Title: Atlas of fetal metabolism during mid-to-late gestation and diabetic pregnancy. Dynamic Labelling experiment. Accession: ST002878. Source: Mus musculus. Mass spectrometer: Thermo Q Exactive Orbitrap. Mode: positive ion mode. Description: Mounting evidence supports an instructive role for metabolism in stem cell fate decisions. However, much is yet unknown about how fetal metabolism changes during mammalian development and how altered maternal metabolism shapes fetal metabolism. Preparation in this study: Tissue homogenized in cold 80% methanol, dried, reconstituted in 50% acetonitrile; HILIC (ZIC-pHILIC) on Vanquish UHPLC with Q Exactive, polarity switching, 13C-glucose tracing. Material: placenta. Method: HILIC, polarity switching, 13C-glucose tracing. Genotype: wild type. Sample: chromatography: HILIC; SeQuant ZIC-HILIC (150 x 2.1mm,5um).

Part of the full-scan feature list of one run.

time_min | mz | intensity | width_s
11.62 | 351.9365 | 7.4e3 | 43
11.62 | 218.9361 | 7.3e3 | 50
11.62 | 100.0873 | 6.3e3 | 60
11.62 | 421.1722 | 4.8e3 | 63
11.67 | 413.2118 | 2.7e4 | 20
11.67 | 140.9589 | 5.1e3 | 60
11.73 | 131.0894 | 4.8e4 | 10
11.73 | 405.0085 | 3.3e4 | 13
11.73 | 470.2698 | 1.9e4 | 23
11.73 | 260.1712 | 1.6e4 | 17
11.73 | 274.9436 | 1.1e4 | 50
11.73 | 316.1874 | 6.1e3 | 60
11.79 | 326.2375 | 1.5e4 | 30
11.79 | 369.1236 | 1.3e4 | 20
11.79 | 445.1639 | 1.1e4 | 153
11.79 | 247.1781 | 1.1e4 | 13
11.79 | 216.0658 | 6.3e3 | 36
11.79 | 197.1281 | 5.1e3 | 37
11.79 | 225.1230 | 5.0e3 | 37
11.84 | 320.2173 | 7.6e4 | 26
11.84 | 347.1417 | 6.5e4 | 17
11.84 | 487.2122 | 4.1e4 | 16
11.84 | 112.0759 | 3.2e4 | 14
11.84 | 123.5943 | 1.5e4 | 20
11.84 | 204.1334 | 1.3e4 | 33
11.84 | 710.3615 | 6.9e3 | 42
11.84 | 181.1219 | 6.5e3 | 166
11.90 | 95.0607 | 1.2e5 | 49
11.90 | 359.1633 | 9.6e4 | 16
11.90 | 147.1079 | 7.2e4 | 16
11.90 | 212.1053 | 6.5e4 | 76
11.90 | 147.1066 | 6.4e4 | 16
11.90 | 499.0789 | 5.2e4 | 13
11.90 | 207.0504 | 5.1e4 | 19
11.90 | 293.2176 | 4.8e4 | 16
11.90 | 575.2645 | 3.4e4 | 20
11.90 | 191.1025 | 3.2e4 | 16
11.90 | 147.1048 | 3.0e4 | 16
11.90 | 315.1997 | 2.4e4 | 13
11.90 | 521.0609 | 2.2e4 | 13
